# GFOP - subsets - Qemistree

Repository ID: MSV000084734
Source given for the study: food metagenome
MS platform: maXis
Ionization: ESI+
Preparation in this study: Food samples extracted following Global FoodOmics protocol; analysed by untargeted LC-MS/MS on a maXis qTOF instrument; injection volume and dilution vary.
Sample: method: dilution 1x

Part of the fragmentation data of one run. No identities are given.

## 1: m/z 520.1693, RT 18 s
88.0381(458)
114.0356(32)
132.0454(35)
160.0404(46)
178.0516(1000)
179.0544(88)
180.0493(37)
214.0697(350)
215.0728(59)
232.0800(66)

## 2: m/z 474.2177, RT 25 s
86.0955(309)
125.0165(35)
126.0229(49)
132.1000(1000)
133.0590(43)
133.1048(97)
145.0297(121)
151.0751(87)
159.0028(233)
168.0250(45)
185.0946(108)
186.0375(84)
204.0500(133)
217.0688(221)
218.0710(115)
373.0519(76)
432.1252(249)
433.1335(52)

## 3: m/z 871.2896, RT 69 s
145.0300(139)
162.0567(242)
291.0995(1000)
292.1027(134)
293.0963(51)

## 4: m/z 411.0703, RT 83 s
84.0436(83)
114.0346(30)
116.0520(44)
116.9814(76)
130.0482(140)
144.0035(63)
145.0296(1000)
146.0339(84)
147.0276(42)
162.0567(426)
163.0606(46)
174.9678(112)
176.9834(30)
228.0659(75)
273.0896(32)
274.0749(35)
291.0982(143)
292.1039(38)

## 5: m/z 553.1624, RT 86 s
112.0383(156)
130.0477(235)
144.0443(247)
145.0584(338)
153.0512(195)
162.0570(1000)
199.0711(284)
215.0534(201)
219.0806(170)
230.0456(194)
247.0732(452)
298.0804(155)
299.0700(156)
317.0770(509)
319.0931(596)
334.1060(333)
425.0648(145)
463.1469(394)

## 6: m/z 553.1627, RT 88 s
112.0381(118)
144.0451(249)
145.0590(183)
162.0563(1000)
181.0585(115)
199.0691(135)
201.0663(99)
213.0298(106)
219.0782(115)
230.0472(220)
238.0806(106)
247.0739(343)
256.0919(109)
298.0842(138)
317.0797(344)
319.0938(388)
334.1064(373)
463.1474(215)

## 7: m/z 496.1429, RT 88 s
99.0256(89)
127.0206(84)
144.0456(287)
145.0300(125)
153.0527(123)
156.0099(105)
162.0571(1000)
163.0609(100)
178.0510(59)
215.0517(66)
242.0478(377)
260.0606(103)
268.0915(75)
277.0865(214)
278.0848(54)
319.0940(289)
368.0477(61)
406.1300(154)

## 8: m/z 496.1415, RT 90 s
127.0207(64)
129.0631(79)
130.0473(56)
144.0464(231)
145.0336(95)
153.0536(111)
153.9978(47)
156.0091(101)
162.0563(1000)
163.0616(96)
164.0517(61)
178.0545(55)
242.0473(184)
243.0490(51)
268.0931(46)
277.0840(178)
319.0919(176)
406.1222(108)

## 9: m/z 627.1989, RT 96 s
120.0809(92)
166.0875(85)
204.0311(122)
222.0411(109)
240.0505(124)
295.1267(74)
296.1284(78)
333.0764(359)
334.0773(88)
351.0849(1000)
352.0874(181)
369.0934(123)
498.1599(66)
542.0064(77)
623.0252(71)
624.0331(913)
625.0401(98)
627.2016(140)

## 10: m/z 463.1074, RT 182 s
111.9926(81)
153.0328(656)
154.0360(37)
186.0288(31)
243.0478(1000)
244.0519(102)
245.0486(41)
301.0697(32)
303.0545(49)

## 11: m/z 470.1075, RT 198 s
84.0430(228)
104.9807(81)
124.0742(175)
130.0480(505)
142.0851(160)
148.0226(309)
170.0785(1000)
177.0312(804)
178.0354(79)
211.0176(114)
213.1211(173)
231.0418(97)
234.0189(67)
251.0519(255)
305.0639(81)
306.0688(87)
323.0364(77)
380.0934(121)

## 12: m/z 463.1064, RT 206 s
111.9947(41)
113.0007(39)
153.0326(158)
243.0479(469)
244.0549(40)
245.0382(49)
303.0486(1000)
304.0472(75)
331.0803(135)

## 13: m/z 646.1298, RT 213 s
85.0265(67)
127.0364(72)
185.0419(59)
303.0481(438)
304.0503(85)
324.0259(84)
325.0311(132)
359.0065(139)
377.0166(269)
395.0282(185)
403.0487(85)
465.1006(105)
487.0853(1000)
488.0858(169)
503.0504(315)
504.0513(107)
521.0587(302)
522.0624(51)

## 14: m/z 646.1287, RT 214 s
145.0490(52)
185.0409(57)
303.0486(431)
304.0504(67)
324.0225(75)
325.0312(136)
340.9950(92)
359.0068(127)
377.0178(242)
395.0304(170)
403.0498(72)
465.1022(105)
487.0837(1000)
488.0885(143)
503.0471(252)
504.0516(65)
521.0610(222)
622.0286(51)

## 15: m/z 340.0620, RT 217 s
110.9745(147)
135.1141(191)
136.0847(158)
161.0119(64)
182.0911(329)
188.0021(56)
201.0065(73)
206.1531(61)
219.0149(138)
220.0215(54)
229.1050(59)
237.0235(68)
285.0387(74)
302.0407(193)
310.1646(90)
316.0578(72)
317.0647(1000)
318.0663(177)

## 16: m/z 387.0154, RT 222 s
84.0440(77)
103.9727(61)
130.0499(110)
136.9532(160)
139.0426(58)
145.0306(1000)
162.0556(309)
163.0583(50)
172.0236(187)
173.0270(56)
178.0863(299)
274.0705(50)
291.0977(133)

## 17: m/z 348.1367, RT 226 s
110.0697(732)
145.0467(55)
147.0278(58)
156.0741(1000)

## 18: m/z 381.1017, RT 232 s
76.0197(170)
84.0433(458)
99.0248(212)
116.0142(226)
116.0516(565)
130.0480(1000)
142.0293(317)
144.0089(154)
148.0230(165)
162.0205(498)
170.0796(572)
173.0907(164)
177.0309(336)
179.0464(406)
202.0514(512)
219.0780(504)
233.0568(222)
251.0493(222)

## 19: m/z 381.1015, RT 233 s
84.0429(579)
99.0244(211)
104.9809(136)
116.0140(223)
116.0510(723)
130.0475(1000)
142.0307(364)
144.0092(200)
162.0202(521)
170.0250(123)
170.0792(444)
173.0896(260)
177.0312(304)
179.0462(501)
202.0518(611)
219.0780(485)
233.0572(186)
308.0911(157)

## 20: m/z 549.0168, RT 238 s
145.0553(43)
215.0536(70)
237.0371(88)
242.0261(39)
334.9691(209)
335.9712(60)
377.0192(40)
549.0168(1000)

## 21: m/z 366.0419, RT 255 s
110.0690(32)
136.0850(158)
150.1008(46)
182.0906(1000)
183.0943(74)
196.1063(63)
197.1140(47)
229.1041(392)

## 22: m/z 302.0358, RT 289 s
61.0095(52)
73.0090(183)
104.9809(1000)
106.9758(183)
106.9968(77)
116.0532(93)
117.0709(48)
138.9673(180)
145.0320(206)
147.0277(255)
162.0554(137)
181.0151(59)
216.0960(80)

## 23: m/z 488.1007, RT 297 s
73.0100(97)
76.0210(63)
104.9814(1000)
105.9802(96)
106.9772(74)
116.0509(286)
130.0479(174)
138.9685(247)
147.0274(131)
162.0195(192)
170.0798(390)
179.0464(228)
181.0157(154)
202.0525(320)
219.0784(423)
273.0913(74)
308.0897(69)
348.1229(106)

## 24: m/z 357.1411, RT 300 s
148.1101(1000)
149.1126(96)
152.0505(164)
163.1202(122)
164.1301(130)
165.1368(83)
166.0649(52)
181.0904(686)
182.0933(197)
240.1393(650)
241.1400(86)

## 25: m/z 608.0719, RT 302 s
116.0502(199)
126.0525(103)
130.0461(99)
170.0806(234)
173.0906(294)
179.0448(141)
201.0856(274)
202.0513(480)
219.0771(1000)
220.0771(141)
245.0896(110)
247.1093(101)
274.1016(123)
275.1084(496)
307.0994(111)
348.1216(290)
349.1296(96)
413.0724(451)

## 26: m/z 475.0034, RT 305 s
95.0104(126)
104.9806(205)
125.0581(293)
126.0618(79)
136.9497(70)
141.0550(38)
143.0676(39)
147.0296(59)
153.0528(1000)
154.0554(89)
168.9243(128)
170.9208(42)
187.0553(64)
197.0431(41)
215.0536(656)
216.0562(74)
255.0814(35)
317.0686(71)

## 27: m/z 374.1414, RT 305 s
58.9608(59)
107.0426(58)
113.0412(58)
121.0625(299)
131.0708(89)
144.0789(313)
172.0825(67)
179.0914(57)
180.0826(53)
224.1077(160)
238.1212(1000)
239.1250(162)
240.1299(60)
266.1137(93)
284.1297(116)

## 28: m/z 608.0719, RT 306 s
116.0505(200)
130.0485(182)
145.0566(93)
146.0648(102)
170.0794(439)
173.0907(324)
177.0314(93)
179.0493(186)
201.0844(222)
202.0514(578)
219.0782(1000)
247.1096(82)
273.0865(112)
275.1100(472)
307.0969(130)
348.1231(300)
349.1284(100)
413.0730(351)

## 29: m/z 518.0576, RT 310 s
116.0520(281)
126.0530(252)
128.0268(116)
130.0469(219)
146.0673(183)
147.0744(127)
170.0794(183)
173.0903(851)
179.0923(138)
201.0851(454)
202.0510(475)
219.0789(1000)
247.1098(157)
273.0875(122)
274.1016(135)
275.1108(801)
348.1195(246)
413.0734(151)

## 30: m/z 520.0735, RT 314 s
116.0511(230)
117.0723(255)
126.0533(222)
130.0472(264)
146.0661(240)
164.0713(124)
170.0802(134)
173.0895(711)
177.0307(210)
179.0933(329)
201.0851(435)
202.0511(604)
219.0787(764)
220.0813(120)
247.1099(153)
275.1090(1000)
348.1195(257)
413.0753(123)

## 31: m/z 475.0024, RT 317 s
95.0117(102)
104.9804(112)
125.0569(280)
136.9533(79)
143.0682(115)
147.0276(36)
151.0369(65)
153.0523(1000)
154.0562(95)
168.9244(112)
169.0475(46)
187.0583(33)
197.0398(58)
215.0531(793)
216.0568(86)
227.0917(35)
255.0861(36)

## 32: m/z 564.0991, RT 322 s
116.0514(282)
126.0536(258)
130.0473(155)
146.0651(125)
170.0791(428)
173.0901(583)
201.0857(425)
202.0514(635)
213.1233(136)
219.0781(1000)
271.1513(135)
273.0889(128)
275.1097(760)
276.1146(159)
339.0556(134)
348.1212(281)
413.0727(228)
453.1047(128)

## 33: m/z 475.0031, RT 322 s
85.0254(42)
95.0114(158)
104.9819(146)
113.0388(45)
125.0584(363)
127.0371(35)
136.9544(89)
141.0524(40)
147.0237(34)
153.0528(1000)
154.0562(84)
168.9261(154)
169.0416(33)
187.0571(56)
197.0424(114)
215.0528(790)
216.0576(49)
317.0671(48)

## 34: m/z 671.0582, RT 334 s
111.9945(83)
144.9740(44)
169.0254(37)
185.0051(958)
186.0092(49)
187.0010(39)
203.0129(31)
257.0084(257)
258.0164(100)
258.9987(46)
275.0201(53)
275.1132(33)
347.0242(1000)
348.0247(125)
349.0284(199)

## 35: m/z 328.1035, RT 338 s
146.0945(34)
148.1099(44)
151.0565(35)
152.0509(46)
158.0940(49)
159.1023(146)
160.1096(98)
164.0685(396)
165.0763(1000)
166.0807(86)
190.0815(38)
192.0825(143)
194.0990(91)
196.0403(33)
204.0992(132)
205.1069(86)
220.0763(90)
238.0877(321)

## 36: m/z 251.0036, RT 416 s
79.0536(43)
99.0249(162)
112.0326(68)
113.0404(1000)
114.0461(110)
115.0362(50)

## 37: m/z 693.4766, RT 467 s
693.4761(1000)

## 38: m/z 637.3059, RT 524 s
147.1142(39)
337.0230(261)
393.0864(280)
394.0848(46)
469.1238(49)
525.1798(319)
526.1837(106)
581.2430(1000)
582.2458(283)
583.2471(54)
637.3057(372)

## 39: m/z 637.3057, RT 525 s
147.1146(71)
239.0441(42)
337.0216(280)
338.0283(30)
393.0854(367)
394.0866(57)
469.1163(57)
525.1794(332)
526.1839(106)
581.2428(1000)
582.2459(332)
583.2492(65)
637.3066(361)

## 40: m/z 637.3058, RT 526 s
147.1150(91)
239.0449(57)
337.0229(366)
338.0273(44)
393.0859(438)
394.0890(69)
469.1168(77)
525.1808(345)
526.1835(105)
581.2429(1000)
582.2466(351)
583.2493(63)
637.3066(323)

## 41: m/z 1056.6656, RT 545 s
262.2521(70)
263.2329(41)
280.2619(111)
281.2656(51)
298.2713(42)
516.4764(32)
534.4892(150)
535.4935(42)
552.4987(806)
553.5027(251)
554.5035(78)
570.5085(1000)
571.5145(458)
572.5131(68)

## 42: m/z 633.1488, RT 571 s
223.0611(73)
225.0583(52)
285.0048(30)
287.0095(45)
299.0601(39)
301.0559(35)
355.0675(51)
356.0714(43)
357.0621(66)
358.0700(66)
373.1010(31)
633.1519(1000)

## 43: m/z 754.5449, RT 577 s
184.0732(24)
422.3628(6)
754.5452(1000)

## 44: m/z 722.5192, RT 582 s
184.0695(28)
274.2553(18)
282.2790(21)
324.2935(18)
540.4985(32)
621.4857(20)
722.5198(1000)

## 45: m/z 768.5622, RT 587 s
184.0713(30)
588.4913(6)
765.5312(6)
768.5615(1000)

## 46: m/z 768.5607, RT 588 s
184.0705(29)
514.3306(7)
765.5306(10)
766.5354(8)
768.5599(1000)

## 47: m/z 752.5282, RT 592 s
184.0717(27)
203.0509(8)
326.3075(7)
422.3580(7)
572.4645(14)
573.4689(6)
749.5415(9)
750.5505(37)
752.5295(1000)

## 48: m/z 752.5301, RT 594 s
184.0717(88)
203.0523(15)
502.3332(18)
572.4482(27)
576.5020(30)
749.5430(12)
750.5489(62)
752.5307(1000)

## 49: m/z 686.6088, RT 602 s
223.0603(46)
282.2780(407)
283.2802(171)
286.2758(53)
300.2874(1000)
301.2940(225)
355.0679(64)
359.0291(88)
430.3660(101)
431.3687(81)
686.6072(614)

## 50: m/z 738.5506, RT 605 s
262.2491(13)
484.3229(6)
736.5348(8)
738.5507(1000)

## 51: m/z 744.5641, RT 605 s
184.0719(1000)
185.0748(49)
262.2505(86)
275.2365(68)
276.2391(34)
339.2901(31)
396.3477(33)
564.4996(469)
565.5052(184)
601.5179(49)
603.5422(45)
605.5501(64)
740.5561(59)
741.5586(248)
742.5572(90)

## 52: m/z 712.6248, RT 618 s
264.2689(43)
296.2919(40)
308.2929(423)
309.2957(73)
312.2902(75)
313.2937(46)
326.3046(1000)
327.3063(218)
430.3687(45)
431.3693(31)
712.6262(590)

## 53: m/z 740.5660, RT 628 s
184.0724(14)
239.0976(5)
262.2502(12)
299.0612(12)
544.5072(6)
597.4921(7)
740.5660(1000)

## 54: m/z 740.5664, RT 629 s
147.0667(24)
149.0419(34)
184.0706(96)
221.0836(25)
239.0898(46)
262.2520(105)
281.0476(50)
299.0628(91)
300.0610(27)
301.0582(28)
341.0127(23)
344.9737(26)
355.0682(26)
359.0265(53)
360.0367(29)
415.0334(26)
544.5102(41)
740.5659(1000)
